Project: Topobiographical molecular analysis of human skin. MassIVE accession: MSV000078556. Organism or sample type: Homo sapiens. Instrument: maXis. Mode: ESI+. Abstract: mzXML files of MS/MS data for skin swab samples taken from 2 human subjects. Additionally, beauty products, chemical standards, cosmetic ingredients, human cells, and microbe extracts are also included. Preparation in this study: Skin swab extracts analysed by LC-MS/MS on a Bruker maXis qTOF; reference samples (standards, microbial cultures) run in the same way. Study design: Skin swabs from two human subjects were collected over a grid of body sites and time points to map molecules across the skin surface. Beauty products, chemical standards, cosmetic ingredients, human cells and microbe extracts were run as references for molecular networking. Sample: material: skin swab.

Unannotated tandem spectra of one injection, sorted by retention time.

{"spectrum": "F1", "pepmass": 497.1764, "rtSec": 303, "ions": [[105.0336, 2], [125.1018, 3], [139.0386, 2], [181.0829, 2], [231.2116, 2], [233.0715, 3], [261.1070, 11], [277.2227, 2], [295.1879, 3], [302.0106, 3], [333.2635, 2], [344.6761, 2], [348.1099, 2], [353.1505, 2], [361.1986, 3], [377.7252, 2], [419.2027, 2], [443.2616, 2], [463.2977, 2], [466.2342, 2], [495.2861, 2], [497.1764, 100]]}

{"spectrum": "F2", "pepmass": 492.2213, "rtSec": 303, "ions": [[105.0337, 26], [109.0257, 6], [117.0907, 24], [118.0939, 6], [122.0827, 5], [123.0798, 10], [137.0973, 6], [149.0230, 12], [149.0580, 100], [150.0639, 9], [151.0705, 6], [178.0458, 6], [193.0863, 37], [193.1258, 6], [211.0981, 11], [212.1095, 6], [338.2032, 6], [341.0970, 40], [399.1341, 7], [489.2444, 7], [489.3160, 13], [490.3181, 8]]}

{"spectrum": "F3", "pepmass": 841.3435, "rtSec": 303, "ions": [[95.0465, 10], [113.0590, 7], [131.0912, 9], [141.0748, 7], [155.0876, 11], [157.0992, 9], [173.0943, 10], [197.1259, 7], [212.1335, 7], [221.1319, 18], [268.2628, 8], [279.1741, 7], [351.2253, 8], [357.2271, 8], [481.2179, 8], [525.7650, 8], [581.2734, 8], [719.4410, 8], [781.3280, 8], [837.4085, 8], [838.4022, 8], [841.3499, 100]]}

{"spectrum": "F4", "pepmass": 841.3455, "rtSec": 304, "ions": [[97.0690, 7], [119.0853, 19], [120.0919, 7], [128.0768, 7], [149.0953, 8], [162.0947, 7], [167.0860, 10], [169.1017, 10], [179.0900, 7], [181.0985, 10], [199.1088, 7], [219.1068, 7], [221.1292, 20], [275.1597, 8], [279.1767, 10], [337.1073, 7], [373.7444, 7], [421.1912, 14], [679.8831, 7], [827.9222, 8], [838.5679, 8], [841.3455, 100]]}

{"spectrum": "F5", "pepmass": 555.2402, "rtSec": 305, "ions": [[105.0336, 6], [117.0692, 16], [119.0852, 6], [137.0996, 6], [145.0975, 8], [148.0798, 6], [211.1377, 6], [222.0624, 6], [227.1291, 9], [232.0618, 6], [239.1321, 6], [245.1368, 11], [255.1670, 7], [271.1621, 7], [285.1536, 6], [315.1955, 7], [342.2589, 7], [495.2160, 9], [543.6336, 6], [553.2841, 8], [553.3372, 11], [555.2389, 100]]}

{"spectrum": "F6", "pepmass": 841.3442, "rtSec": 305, "ions": [[135.0808, 6], [161.1010, 9], [173.0986, 7], [179.0739, 6], [194.1106, 10], [199.1137, 16], [205.0977, 8], [221.1340, 7], [247.1330, 6], [298.1876, 7], [313.1713, 6], [339.1885, 8], [363.2228, 6], [372.1303, 6], [417.2023, 6], [421.2013, 8], [519.5471, 7], [529.3452, 6], [661.2837, 6], [692.7213, 7], [804.8199, 6], [841.3445, 100]]}

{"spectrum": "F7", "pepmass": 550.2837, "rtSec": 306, "ions": [[131.0838, 25], [173.1323, 80], [191.1433, 17], [208.1067, 18], [221.0799, 17], [233.0769, 17], [233.1545, 100], [245.1959, 19], [269.0741, 20], [283.1571, 17], [313.1994, 17], [337.1027, 42], [363.2190, 18], [391.2480, 17], [398.1046, 18], [473.2382, 78], [474.2397, 21], [531.3411, 23], [533.5018, 18], [543.3092, 20], [547.3604, 33], [548.3565, 29]]}

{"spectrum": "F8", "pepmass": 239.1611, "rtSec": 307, "ions": [[105.0329, 61], [106.0364, 7], [109.1087, 7], [133.1048, 8], [137.0941, 7], [139.0479, 8], [139.0760, 7], [139.1112, 7], [156.1040, 6], [160.9878, 6], [163.0758, 100], [164.0784, 6], [165.0058, 6], [177.1661, 6], [179.9902, 7], [181.0855, 6], [185.0951, 5], [203.1758, 7], [213.9666, 7], [221.1554, 7], [223.0679, 6], [239.1586, 41]]}

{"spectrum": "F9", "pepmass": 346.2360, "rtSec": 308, "ions": [[105.0315, 16], [135.0772, 6], [137.0973, 7], [143.0714, 7], [146.0594, 12], [147.1112, 6], [158.0875, 6], [161.1216, 8], [163.0758, 23], [164.0771, 20], [169.0163, 7], [169.1120, 7], [171.1036, 7], [183.1406, 7], [188.1427, 11], [195.1383, 6], [216.1369, 13], [254.1074, 7], [261.1114, 7], [294.0855, 6], [313.1467, 8], [346.2352, 100]]}

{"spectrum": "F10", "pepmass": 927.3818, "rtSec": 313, "ions": [[109.1004, 7], [119.0839, 13], [129.0679, 10], [187.1101, 11], [205.1004, 9], [247.1421, 10], [305.1940, 10], [365.2108, 8], [507.2395, 12], [547.3434, 9], [567.2501, 10], [627.2739, 12], [628.2881, 9], [687.2921, 9], [695.7435, 8], [747.3214, 9], [923.0124, 35], [923.4431, 8], [924.0076, 18], [924.4396, 11], [925.4470, 9], [927.3817, 100]]}

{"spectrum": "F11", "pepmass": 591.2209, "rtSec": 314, "ions": [[125.0969, 15], [137.0597, 100], [151.0768, 16], [189.0891, 23], [201.0508, 14], [203.1036, 22], [205.0478, 23], [229.1604, 16], [234.0619, 12], [247.0592, 65], [248.0654, 20], [266.0951, 12], [293.2154, 12], [327.1575, 36], [331.1038, 11], [337.1038, 11], [351.2102, 12], [365.1302, 14], [402.2726, 12], [439.2581, 15], [589.2861, 13], [589.4088, 19]]}

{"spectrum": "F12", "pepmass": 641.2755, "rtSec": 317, "ions": [[91.0546, 9], [105.0704, 12], [107.0893, 5], [128.0633, 9], [130.0709, 5], [133.1013, 7], [143.0870, 5], [149.0616, 6], [199.1475, 11], [212.1329, 6], [251.1058, 6], [259.1722, 6], [265.1072, 6], [329.1750, 7], [335.2201, 6], [353.1544, 6], [357.2010, 6], [457.3397, 6], [598.6284, 6], [607.3280, 6], [639.3285, 9], [641.2782, 100]]}

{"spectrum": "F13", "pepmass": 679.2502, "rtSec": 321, "ions": [[149.0560, 4], [163.0731, 5], [337.1031, 40], [338.1075, 8], [365.1354, 100], [366.1357, 20], [367.1418, 5]]}

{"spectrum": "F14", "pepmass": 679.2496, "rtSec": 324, "ions": [[337.1035, 56], [338.1075, 10], [365.1351, 100], [366.1392, 27], [367.1381, 4]]}

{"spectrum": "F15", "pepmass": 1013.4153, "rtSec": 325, "ions": [[93.0683, 9], [117.0684, 8], [121.1028, 9], [129.0711, 9], [135.0057, 8], [143.0799, 8], [151.0730, 8], [169.0862, 9], [184.0863, 8], [201.1423, 8], [219.1165, 11], [247.1269, 9], [274.1628, 9], [391.2309, 9], [533.2550, 10], [593.2691, 10], [594.2698, 10], [713.3188, 21], [773.3529, 9], [812.7191, 8], [954.3945, 9], [1013.4175, 100]]}

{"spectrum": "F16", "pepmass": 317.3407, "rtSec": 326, "ions": [[105.0331, 25], [106.0367, 4], [149.0591, 100], [150.0627, 11]]}

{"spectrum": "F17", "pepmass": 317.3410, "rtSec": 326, "ions": [[105.0332, 31], [106.0355, 4], [149.0593, 100], [150.0621, 13], [153.1252, 3], [155.1052, 3], [155.1405, 5], [179.1394, 4], [245.2248, 6], [253.2506, 4], [299.2576, 5]]}

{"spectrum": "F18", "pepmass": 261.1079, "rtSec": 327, "ions": [[95.0922, 6], [109.1016, 6], [111.1156, 6], [125.0951, 13], [133.1017, 5], [136.0796, 5], [149.1268, 5], [155.1046, 5], [156.0022, 6], [158.0775, 5], [161.1342, 6], [171.0992, 5], [173.1327, 6], [190.1150, 5], [209.1146, 5], [214.9245, 5], [223.1332, 5], [243.1208, 5], [247.0892, 5], [258.2731, 9], [259.2825, 33], [261.1082, 100]]}

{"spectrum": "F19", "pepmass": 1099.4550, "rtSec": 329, "ions": [[107.0852, 12], [123.0799, 12], [155.0874, 16], [219.1158, 15], [251.1468, 15], [261.1585, 13], [357.2294, 15], [417.2414, 18], [559.2656, 11], [680.3163, 11], [739.3335, 12], [799.3531, 16], [800.3622, 16], [859.3724, 29], [860.3582, 12], [919.3819, 15], [979.4312, 13], [1039.4486, 11], [1040.4296, 15], [1094.4895, 13], [1095.4989, 12], [1099.4541, 100]]}

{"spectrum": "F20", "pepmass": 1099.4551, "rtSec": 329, "ions": [[155.0823, 12], [169.0992, 7], [173.0935, 11], [201.1282, 7], [221.1303, 7], [249.1423, 8], [358.2158, 8], [417.2409, 8], [418.2483, 9], [477.2559, 14], [619.2906, 10], [679.3150, 10], [739.3239, 9], [799.3516, 13], [800.3464, 7], [859.3674, 14], [860.3770, 10], [861.3970, 8], [919.3934, 14], [920.3961, 7], [1095.5155, 12], [1099.4539, 100]]}

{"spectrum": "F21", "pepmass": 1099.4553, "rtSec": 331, "ions": [[128.0655, 8], [143.0864, 13], [147.0993, 9], [195.1165, 9], [225.1228, 9], [417.2416, 9], [619.2834, 11], [620.2786, 9], [679.2977, 8], [739.3358, 16], [740.3387, 11], [757.3522, 8], [799.3547, 21], [800.3542, 11], [859.3669, 10], [860.3598, 9], [919.3932, 21], [920.3903, 15], [979.4186, 11], [1095.4904, 8], [1096.5040, 19], [1099.4548, 100]]}

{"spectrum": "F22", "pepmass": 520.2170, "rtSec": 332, "ions": [[99.0792, 6], [105.0330, 24], [124.9979, 13], [149.0593, 100], [150.0620, 8], [163.0758, 12], [184.0735, 48], [193.0863, 16], [237.1595, 7], [253.1449, 7], [293.1022, 42], [293.2079, 7], [307.1979, 9], [329.2327, 10], [337.1290, 16], [338.1327, 7], [485.3157, 9], [507.4734, 7], [517.3187, 8], [517.3871, 11], [518.3115, 7], [518.3867, 6]]}

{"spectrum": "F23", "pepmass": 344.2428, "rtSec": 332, "ions": [[105.0330, 55], [106.0358, 5], [111.0493, 4], [123.0472, 4], [133.8899, 4], [137.0973, 7], [139.1136, 4], [151.0754, 4], [155.0996, 5], [163.0739, 100], [164.0777, 36], [165.0849, 6], [193.1199, 34], [194.1212, 10], [211.1638, 4], [218.2043, 4], [227.1340, 4], [251.0804, 4], [253.1228, 4], [291.1947, 36], [292.1962, 21], [309.2076, 17]]}

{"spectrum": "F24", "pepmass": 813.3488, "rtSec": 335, "ions": [[104.0518, 7], [169.0997, 8], [185.1326, 10], [197.1304, 13], [209.1348, 7], [210.1349, 12], [219.1201, 12], [251.1810, 17], [252.1810, 9], [252.8224, 7], [294.1129, 7], [497.3179, 12], [505.2009, 7], [513.2463, 11], [513.2786, 7], [525.5599, 8], [573.2640, 9], [732.3301, 8], [733.3469, 14], [810.4053, 8], [811.4197, 8], [813.3528, 100]]}

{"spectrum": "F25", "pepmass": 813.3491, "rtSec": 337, "ions": [[93.0692, 8], [95.0845, 10], [131.0890, 12], [143.0881, 11], [171.1232, 12], [182.1090, 8], [187.0953, 8], [251.1805, 14], [274.1199, 8], [275.1479, 8], [278.2200, 8], [293.2203, 8], [311.2008, 12], [369.1999, 9], [393.2110, 11], [499.2689, 9], [532.6482, 8], [644.3422, 8], [657.8106, 12], [700.3455, 9], [707.4240, 8], [813.3524, 100]]}

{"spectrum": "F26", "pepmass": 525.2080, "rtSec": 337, "ions": [[105.0715, 4], [110.0661, 4], [117.0891, 4], [157.0818, 7], [185.0613, 5], [223.1244, 4], [250.1614, 4], [295.1864, 5], [309.2748, 4], [323.2180, 5], [355.2533, 5], [371.2503, 4], [409.1445, 4], [409.2410, 4], [440.3615, 4], [489.3528, 8], [491.3525, 6], [507.3643, 5], [511.2920, 5], [522.3243, 6], [523.3231, 6], [525.2079, 100]]}

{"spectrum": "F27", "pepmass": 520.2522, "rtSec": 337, "ions": [[105.0339, 21], [117.0905, 23], [149.0259, 12], [163.0750, 100], [164.0773, 16], [184.0755, 9], [201.1451, 11], [219.1274, 11], [221.1156, 26], [222.1198, 12], [265.1058, 13], [292.1047, 9], [293.2271, 9], [337.1036, 13], [349.1692, 9], [369.1343, 23], [403.2503, 10], [405.2890, 11], [437.3045, 11], [503.3347, 12], [517.3871, 18], [518.3156, 10]]}

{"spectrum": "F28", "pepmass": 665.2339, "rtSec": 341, "ions": [[120.0854, 11], [133.0653, 6], [143.0881, 5], [149.0637, 6], [177.0842, 5], [224.1397, 6], [236.1655, 6], [251.1151, 5], [320.2506, 12], [333.2019, 5], [337.1031, 62], [338.1087, 20], [349.1775, 9], [351.1186, 100], [352.1214, 47], [353.1146, 9], [363.2002, 5], [365.1364, 28], [366.1398, 8], [484.2285, 6], [631.3127, 5], [663.4454, 11]]}

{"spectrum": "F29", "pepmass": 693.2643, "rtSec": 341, "ions": [[105.0357, 7], [121.1049, 7], [149.0661, 7], [191.1334, 6], [223.1363, 7], [259.2067, 6], [271.1523, 7], [277.0837, 7], [293.2032, 7], [300.1684, 7], [304.1115, 6], [332.1648, 7], [333.1475, 7], [351.1190, 97], [352.1211, 8], [365.1341, 100], [366.1328, 18], [367.1344, 6], [382.1119, 7], [435.1453, 7], [544.6866, 7], [641.4487, 6]]}

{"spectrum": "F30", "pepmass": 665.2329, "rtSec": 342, "ions": [[123.0644, 3], [163.0692, 5], [181.1230, 3], [207.1414, 3], [248.1123, 3], [267.1503, 5], [291.1914, 4], [337.1037, 88], [338.1069, 18], [339.1140, 4], [351.1194, 100], [352.1209, 23], [353.1198, 3], [365.1330, 7], [379.2337, 3], [471.2575, 4], [565.3316, 3], [663.4675, 4]]}

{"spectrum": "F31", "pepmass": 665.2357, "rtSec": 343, "ions": [[107.0852, 6], [124.9151, 4], [149.0564, 6], [172.1453, 4], [181.0829, 4], [213.0633, 4], [239.1046, 4], [269.1525, 5], [337.1042, 66], [338.1054, 21], [339.1105, 9], [350.9720, 5], [351.1197, 100], [352.1237, 16], [353.1266, 10], [365.1345, 8], [404.7289, 4], [410.2028, 4], [437.2547, 4], [488.3604, 5], [611.3864, 5], [663.3622, 4]]}

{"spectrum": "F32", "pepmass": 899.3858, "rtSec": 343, "ions": [[105.0694, 7], [117.0697, 7], [119.0838, 9], [121.0984, 7], [133.0975, 12], [145.0984, 10], [169.1147, 7], [235.1420, 8], [277.1963, 8], [337.2149, 8], [338.1667, 7], [399.3633, 8], [480.2449, 7], [495.7984, 7], [517.2885, 8], [539.2589, 8], [599.2835, 10], [679.0643, 7], [818.3787, 7], [896.4343, 9], [897.5689, 7], [899.3883, 100]]}

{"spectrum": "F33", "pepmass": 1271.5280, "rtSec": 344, "ions": [[131.0867, 11], [197.1341, 10], [223.1410, 12], [233.1299, 15], [245.1338, 13], [333.1983, 15], [409.2520, 10], [611.3618, 11], [851.3671, 16], [911.3950, 20], [971.4259, 14], [1031.4407, 23], [1032.4421, 24], [1091.4752, 16], [1092.4734, 13], [1151.4924, 21], [1152.4846, 29], [1211.5203, 23], [1212.5199, 18], [1267.5811, 12], [1268.5770, 10], [1271.5304, 100]]}

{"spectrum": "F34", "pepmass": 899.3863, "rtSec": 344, "ions": [[105.0703, 11], [107.0469, 11], [109.0672, 17], [183.1138, 14], [185.1236, 11], [195.1100, 14], [207.1174, 23], [237.1595, 11], [353.1879, 12], [421.3385, 12], [434.6603, 12], [479.2357, 17], [533.2816, 11], [539.2620, 13], [592.3213, 13], [599.2913, 14], [797.2298, 11], [804.4426, 11], [819.3904, 18], [897.4276, 14], [897.8192, 12], [899.3898, 100]]}

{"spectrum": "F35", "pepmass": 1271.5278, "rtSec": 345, "ions": [[199.1089, 12], [205.0993, 19], [212.1328, 11], [529.2871, 19], [590.3233, 12], [649.3304, 10], [731.3387, 12], [851.3846, 13], [911.4130, 13], [971.4102, 13], [1031.4298, 18], [1032.4518, 26], [1091.4724, 16], [1092.4620, 26], [1093.4689, 29], [1151.4813, 36], [1152.5092, 21], [1211.5139, 18], [1212.5033, 29], [1267.5791, 11], [1268.5817, 12], [1271.5300, 100]]}

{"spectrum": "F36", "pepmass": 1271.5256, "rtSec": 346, "ions": [[211.1119, 13], [265.1589, 13], [530.2989, 13], [589.3026, 16], [648.3354, 13], [710.3568, 12], [971.4259, 14], [1031.4464, 32], [1032.4508, 13], [1091.4673, 18], [1092.4722, 22], [1093.4983, 16], [1151.4923, 39], [1152.4944, 37], [1153.5015, 16], [1194.9139, 13], [1211.5134, 52], [1212.5052, 19], [1267.5660, 19], [1268.5834, 29], [1269.6230, 15], [1271.5338, 100]]}

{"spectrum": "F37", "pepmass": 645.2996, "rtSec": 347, "ions": [[143.0834, 5], [145.1053, 5], [171.1009, 5], [227.1316, 5], [234.1509, 6], [317.1350, 5], [331.1890, 31], [332.1904, 21], [333.1957, 5], [336.2476, 7], [337.1024, 100], [337.1671, 5], [337.1935, 9], [338.1052, 26], [365.1364, 65], [366.1349, 6], [447.2303, 5], [554.7271, 5], [625.0494, 6], [642.5301, 5], [643.3427, 7], [643.3977, 5]]}

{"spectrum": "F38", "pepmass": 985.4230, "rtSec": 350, "ions": [[93.0710, 11], [117.0705, 19], [128.0768, 10], [155.0837, 11], [169.1009, 16], [303.2048, 11], [363.2372, 13], [385.2469, 10], [423.2594, 10], [424.2493, 9], [497.2871, 8], [505.2441, 14], [565.2741, 19], [566.2882, 10], [625.2967, 11], [671.4433, 9], [685.3154, 16], [687.3094, 12], [905.4426, 14], [981.4695, 10], [981.5733, 9], [985.4252, 100]]}

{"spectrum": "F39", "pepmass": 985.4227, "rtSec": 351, "ions": [[117.0694, 10], [143.0820, 10], [145.0995, 11], [147.0824, 9], [180.0901, 10], [181.0962, 9], [184.1186, 11], [235.1448, 9], [303.2144, 9], [363.2263, 9], [365.1313, 10], [423.2515, 8], [505.2542, 9], [543.2908, 12], [565.2772, 9], [603.2948, 9], [625.2949, 11], [626.3055, 13], [671.4550, 12], [685.3171, 11], [981.4611, 11], [985.4248, 100]]}

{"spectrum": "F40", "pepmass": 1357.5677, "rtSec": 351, "ions": [[183.0788, 10], [199.1051, 10], [203.0868, 13], [237.1043, 9], [269.1688, 9], [367.2047, 10], [409.2409, 9], [495.2938, 19], [675.3514, 12], [729.4315, 10], [877.3871, 9], [1057.4695, 15], [1117.4824, 15], [1177.5139, 16], [1179.5135, 14], [1237.5359, 19], [1238.5345, 11], [1297.5590, 27], [1298.5563, 18], [1299.5536, 13], [1354.6454, 11], [1357.5710, 100]]}

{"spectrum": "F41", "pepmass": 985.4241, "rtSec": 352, "ions": [[91.0543, 12], [115.0573, 7], [117.0691, 18], [125.0617, 7], [170.1175, 7], [203.0981, 7], [209.1330, 7], [225.1662, 8], [244.1821, 8], [245.0745, 7], [335.2226, 7], [349.1975, 7], [520.2814, 8], [528.1928, 8], [565.2809, 10], [625.3016, 11], [672.4471, 7], [713.1993, 9], [805.3575, 15], [983.4308, 11], [983.4877, 9], [985.4272, 100]]}

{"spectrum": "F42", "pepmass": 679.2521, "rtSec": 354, "ions": [[317.1775, 4], [318.1793, 4], [335.1878, 5], [337.1041, 100], [337.1963, 6], [338.1067, 31], [338.2031, 3], [339.1057, 5], [365.1349, 87], [366.1386, 18], [367.1380, 6], [677.3334, 8], [677.4107, 4]]}

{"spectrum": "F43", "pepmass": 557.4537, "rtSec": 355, "ions": [[91.0547, 11], [105.0712, 9], [109.0991, 9], [131.0862, 10], [163.0748, 13], [209.1406, 8], [229.2135, 8], [243.1581, 13], [265.2122, 12], [273.2385, 8], [276.2042, 9], [277.2106, 9], [345.2079, 9], [362.1288, 15], [387.1065, 8], [431.1277, 11], [521.4283, 9], [522.4365, 11], [537.3685, 10], [539.4450, 24], [540.4434, 14], [557.4547, 100]]}

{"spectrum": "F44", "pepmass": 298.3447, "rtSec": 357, "ions": [[91.0616, 7], [103.0727, 13], [110.1038, 8], [111.1167, 7], [139.0790, 7], [144.8128, 6], [149.1323, 7], [163.0759, 6], [167.1581, 8], [170.1194, 15], [217.1397, 9], [224.1295, 6], [233.2276, 15], [234.2258, 13], [246.2371, 8], [246.3026, 7], [257.2452, 15], [258.2514, 10], [261.2188, 9], [262.2260, 8], [263.2363, 7], [298.3456, 100]]}

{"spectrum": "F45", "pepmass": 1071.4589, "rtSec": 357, "ions": [[105.0697, 9], [117.0682, 17], [129.0688, 22], [191.1042, 12], [219.1098, 10], [235.1461, 10], [249.1587, 16], [315.1344, 9], [329.2214, 12], [347.1872, 9], [355.2274, 9], [651.3133, 14], [711.3317, 12], [713.3329, 10], [727.3073, 9], [832.3917, 11], [891.3941, 11], [892.4210, 14], [945.3939, 10], [1067.5045, 10], [1068.5116, 12], [1071.4607, 100]]}

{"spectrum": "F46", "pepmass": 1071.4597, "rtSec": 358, "ions": [[105.0683, 8], [131.0845, 11], [195.1177, 9], [223.1438, 10], [229.1215, 8], [249.1630, 9], [261.1630, 8], [275.1790, 11], [329.2273, 12], [389.2670, 10], [449.2648, 10], [509.2982, 8], [569.3132, 12], [591.2858, 9], [651.3162, 13], [711.3371, 15], [891.3885, 12], [891.4306, 8], [1066.5034, 11], [1067.4945, 19], [1068.5065, 15], [1071.4603, 100]]}

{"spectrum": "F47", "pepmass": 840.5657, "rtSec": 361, "ions": [[119.0441, 7], [144.0959, 8], [149.0953, 7], [205.0807, 7], [217.1689, 7], [225.1246, 8], [233.1885, 19], [259.2068, 7], [323.0073, 7], [433.2867, 12], [480.3123, 8], [513.1099, 7], [514.2545, 9], [555.2704, 7], [610.3153, 7], [623.7827, 7], [633.3327, 7], [641.7813, 7], [691.2731, 7], [713.0883, 7], [823.5403, 10], [840.5677, 100]]}

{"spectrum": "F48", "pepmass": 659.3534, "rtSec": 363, "ions": [[105.0326, 12], [107.0419, 5], [153.1251, 5], [163.0758, 7], [229.1514, 5], [278.2199, 5], [318.2191, 7], [344.2553, 5], [357.2796, 5], [362.1231, 20], [365.1338, 100], [366.1379, 20], [367.1405, 5], [381.2262, 5], [387.1141, 5], [435.3359, 6], [480.2989, 5], [486.2506, 5], [488.2036, 21], [488.7060, 15], [489.2133, 5], [496.9764, 5]]}

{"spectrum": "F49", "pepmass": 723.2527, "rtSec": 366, "ions": [[379.1485, 8], [381.1099, 100], [382.1120, 26], [383.1100, 11], [384.1121, 5]]}

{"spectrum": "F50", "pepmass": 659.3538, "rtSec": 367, "ions": [[105.0330, 6], [163.0746, 11], [277.2102, 4], [317.2101, 6], [362.1272, 12], [363.1264, 3], [365.1359, 100], [366.1375, 36], [367.1389, 5], [487.2502, 3]]}

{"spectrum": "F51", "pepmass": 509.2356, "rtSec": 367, "ions": [[105.0331, 14], [163.0760, 16], [178.9994, 5], [355.2032, 3], [362.1270, 100], [363.1305, 11], [381.0995, 4], [399.1111, 11], [503.1361, 15], [504.1415, 8]]}

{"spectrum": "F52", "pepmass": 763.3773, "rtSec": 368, "ions": [[221.0550, 5], [321.1426, 5], [322.1413, 3], [365.1344, 12], [366.1369, 5], [421.2324, 100], [422.2344, 22], [423.2375, 4], [437.0778, 3]]}

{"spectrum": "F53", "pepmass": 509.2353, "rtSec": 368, "ions": [[91.0519, 7], [105.0331, 20], [135.1141, 6], [137.0926, 6], [163.0759, 20], [184.0767, 11], [293.2041, 9], [295.2230, 13], [313.1219, 8], [320.1725, 7], [332.2877, 8], [362.1260, 100], [364.1363, 7], [381.0992, 13], [399.1071, 20], [400.1003, 9], [472.2977, 8], [503.1345, 24], [504.1434, 15], [506.3181, 8], [507.2133, 7], [507.3301, 9]]}

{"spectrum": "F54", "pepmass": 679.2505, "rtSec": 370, "ions": [[337.1039, 45], [338.1070, 7], [365.1354, 100], [366.1380, 27], [367.1365, 3]]}

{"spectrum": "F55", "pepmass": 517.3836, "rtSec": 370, "ions": [[107.0912, 4], [119.0787, 4], [205.7872, 4], [228.1352, 5], [243.1392, 4], [251.1149, 3], [293.2200, 3], [311.2555, 7], [313.2063, 3], [317.2076, 5], [329.2645, 4], [346.2204, 3], [365.2108, 3], [366.7435, 4], [406.9153, 4], [443.7511, 3], [465.2899, 3], [481.3510, 5], [482.3602, 4], [514.2899, 4], [515.3631, 11], [517.3849, 100]]}

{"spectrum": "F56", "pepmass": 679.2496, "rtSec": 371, "ions": [[337.1044, 49], [338.1061, 6], [339.1198, 3], [351.1850, 3], [365.1344, 100], [366.1380, 27], [367.1436, 4], [677.4163, 3]]}

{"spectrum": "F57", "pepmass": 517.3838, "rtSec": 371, "ions": [[110.1057, 3], [123.0411, 3], [144.1458, 4], [145.0663, 4], [155.1038, 3], [160.9953, 4], [173.0790, 3], [191.1058, 3], [201.1590, 3], [212.0949, 4], [227.0944, 4], [227.1275, 4], [245.1347, 6], [279.1857, 4], [338.1616, 4], [366.2260, 4], [385.3089, 3], [471.1233, 3], [483.3298, 9], [514.3566, 4], [515.3704, 8], [517.3866, 100]]}

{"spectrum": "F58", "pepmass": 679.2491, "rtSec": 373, "ions": [[337.1024, 31], [338.1059, 7], [365.1343, 100], [366.1383, 22], [367.1414, 5]]}

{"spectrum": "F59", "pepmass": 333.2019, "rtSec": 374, "ions": [[105.0338, 21], [106.0364, 10], [117.0589, 4], [120.0570, 3], [121.0984, 3], [133.0997, 3], [149.0590, 100], [150.0628, 10], [150.1288, 4], [178.9995, 3], [204.0655, 3], [235.0394, 4], [240.2588, 3], [263.2326, 4], [279.2457, 3], [315.2613, 3], [319.1172, 4], [333.2024, 25]]}

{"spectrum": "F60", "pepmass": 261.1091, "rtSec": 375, "ions": [[99.0119, 7], [105.0725, 10], [109.1005, 7], [113.0584, 7], [121.1093, 7], [129.0732, 8], [135.1165, 9], [165.0875, 7], [174.0783, 10], [203.1718, 8], [207.1357, 10], [215.1228, 8], [223.1481, 8], [239.1326, 9], [245.2282, 7], [257.1444, 11], [259.2259, 8], [261.1073, 100]]}
